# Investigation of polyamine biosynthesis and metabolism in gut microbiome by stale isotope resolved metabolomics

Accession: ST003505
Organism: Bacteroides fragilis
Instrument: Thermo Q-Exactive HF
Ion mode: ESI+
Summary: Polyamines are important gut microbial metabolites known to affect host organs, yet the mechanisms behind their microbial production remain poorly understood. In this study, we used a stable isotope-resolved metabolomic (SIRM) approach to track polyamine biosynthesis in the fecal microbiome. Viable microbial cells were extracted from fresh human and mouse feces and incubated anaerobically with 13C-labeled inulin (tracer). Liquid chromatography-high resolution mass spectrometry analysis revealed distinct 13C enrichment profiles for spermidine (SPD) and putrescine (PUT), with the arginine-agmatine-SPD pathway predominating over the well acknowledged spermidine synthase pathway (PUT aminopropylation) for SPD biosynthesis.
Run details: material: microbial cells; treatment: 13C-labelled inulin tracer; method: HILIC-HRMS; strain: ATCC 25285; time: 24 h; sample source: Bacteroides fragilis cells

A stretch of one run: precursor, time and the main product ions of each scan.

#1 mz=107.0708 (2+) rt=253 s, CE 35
m/z: 57.8070, 58.0173, 59.9583, 66.2222, 66.2362, 66.2402, 68.9999, 69.0242, 75.1592, 79.0550, 82.0810, 82.1052, 113.1233, 130.7713
Rel. Int.: 14, 15, 16, 14, 16, 16, 15, 15, 16, 100, 16, 16, 14, 14

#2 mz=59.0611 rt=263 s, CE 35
m/z: 52.2328, 59.0612
Rel. Int.: 2, 100

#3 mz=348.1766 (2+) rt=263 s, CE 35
m/z: 72.0816, 84.0449, 84.0815, 86.0972, 101.0716, 110.0719, 130.0503, 132.1021, 156.0770, 189.0872, 201.1237, 217.0819, 229.1189, 235.0934
Rel. Int.: 73, 13, 14, 100, 22, 23, 15, 71, 44, 29, 83, 22, 20, 24

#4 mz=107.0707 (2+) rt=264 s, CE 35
m/z: 52.5617, 58.0659, 66.2052, 66.2822, 68.9603, 71.9577, 75.0817, 76.3265, 78.5639, 79.0550, 85.7544, 165.2462, 203.8901, 203.9655
Rel. Int.: 14, 14, 17, 16, 16, 13, 14, 13, 13, 100, 14, 14, 36, 14

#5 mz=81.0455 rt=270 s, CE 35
m/z: 54.0347, 61.9404, 76.0713, 81.0454
Rel. Int.: 27, 6, 7, 100

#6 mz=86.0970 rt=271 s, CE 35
m/z: 53.0030, 56.9392, 57.0581, 69.0706, 86.0971
Rel. Int.: 6, 6, 8, 49, 100

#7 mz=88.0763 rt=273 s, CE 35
m/z: 50.9478, 61.9458, 70.0658, 72.0452, 88.0764
Rel. Int.: 1, 1, 5, 3, 100

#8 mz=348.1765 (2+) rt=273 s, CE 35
m/z: 72.0815, 86.0971, 110.0718, 129.1026, 132.1022, 156.0770, 171.0768, 173.1285, 189.0872, 201.1238, 202.5941, 217.0823, 235.0928, 304.8734
Rel. Int.: 41, 89, 9, 9, 100, 22, 10, 15, 9, 19, 23, 13, 9, 32

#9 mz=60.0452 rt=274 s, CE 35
m/z: 56.1549, 60.0452
Rel. Int.: 2, 100

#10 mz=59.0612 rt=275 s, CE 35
m/z: 52.4686, 53.5711, 59.0612
Rel. Int.: 1, 2, 100

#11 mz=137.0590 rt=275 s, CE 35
m/z: 94.0406, 119.0357, 137.0591
Rel. Int.: 24, 73, 100

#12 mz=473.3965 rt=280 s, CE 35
m/z: 136.0620
Rel. Int.: 100

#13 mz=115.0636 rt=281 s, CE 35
m/z: 70.0659, 86.0719, 104.0825, 115.0637
Rel. Int.: 80, 100, 31, 48

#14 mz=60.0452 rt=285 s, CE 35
m/z: 53.0398, 60.0452
Rel. Int.: 2, 100

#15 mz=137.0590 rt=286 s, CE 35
m/z: 94.0407, 119.0357, 137.0591
Rel. Int.: 18, 60, 100

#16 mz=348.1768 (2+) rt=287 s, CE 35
m/z: 72.0816, 86.0972, 110.0719, 126.0552, 129.1027, 132.1022, 156.0771, 171.0768, 173.1289, 189.0869, 201.1234, 212.0952, 217.0820, 235.0928
Rel. Int.: 54, 70, 15, 8, 12, 100, 29, 12, 15, 31, 31, 14, 27, 9

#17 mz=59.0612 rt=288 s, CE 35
m/z: 50.7077, 52.6156, 54.5970, 54.6031, 54.6232, 56.6763, 56.6809, 56.7040, 59.0612
Rel. Int.: 2, 2, 2, 2, 2, 2, 3, 2, 100

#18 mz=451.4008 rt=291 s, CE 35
m/z: 114.0666
Rel. Int.: 100

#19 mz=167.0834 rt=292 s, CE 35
m/z: 120.0812, 121.0845
Rel. Int.: 100, 20

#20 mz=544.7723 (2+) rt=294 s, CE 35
m/z: 86.0607, 120.0812, 143.0817, 155.0818, 171.0767, 177.1025, 242.1138, 244.1658, 301.1880, 372.2251, 442.7278, 443.2289, 528.3144, 771.4008
Rel. Int.: 96, 91, 55, 29, 88, 68, 33, 51, 42, 34, 100, 59, 30, 31

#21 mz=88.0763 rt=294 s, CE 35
m/z: 59.0115, 70.0659, 71.0499, 72.0452, 88.0764
Rel. Int.: 1, 3, 1, 1, 100

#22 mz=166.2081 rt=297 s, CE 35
m/z: 120.0811, 121.0844
Rel. Int.: 100, 5

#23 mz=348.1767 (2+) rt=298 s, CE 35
m/z: 72.0815, 86.0971, 110.0719, 129.1027, 132.1022, 144.0660, 156.0768, 171.0767, 173.1285, 189.0873, 201.1237, 203.5813, 217.0824, 304.8707
Rel. Int.: 64, 90, 12, 9, 100, 10, 29, 10, 14, 42, 36, 13, 34, 25

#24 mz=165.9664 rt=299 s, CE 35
m/z: 120.0811
Rel. Int.: 100

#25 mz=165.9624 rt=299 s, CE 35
m/z: 120.0812, 131.0494
Rel. Int.: 100, 4

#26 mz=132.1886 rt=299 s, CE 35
m/z: 86.0971
Rel. Int.: 100

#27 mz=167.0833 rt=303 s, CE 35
m/z: 120.0811, 121.0845
Rel. Int.: 100, 22

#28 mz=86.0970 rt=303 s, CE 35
m/z: 53.0031, 56.9493, 69.0707, 86.0970
Rel. Int.: 8, 7, 52, 100

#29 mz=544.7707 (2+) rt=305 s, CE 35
m/z: 86.0607, 120.0812, 129.1024, 143.0817, 171.0766, 177.1025, 242.1134, 244.1653, 301.1870, 372.2244, 442.7273, 443.2283, 528.3134, 771.4015
Rel. Int.: 100, 83, 31, 42, 76, 73, 24, 37, 41, 30, 98, 57, 29, 28

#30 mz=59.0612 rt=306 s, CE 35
m/z: 52.1530, 59.0612
Rel. Int.: 2, 100
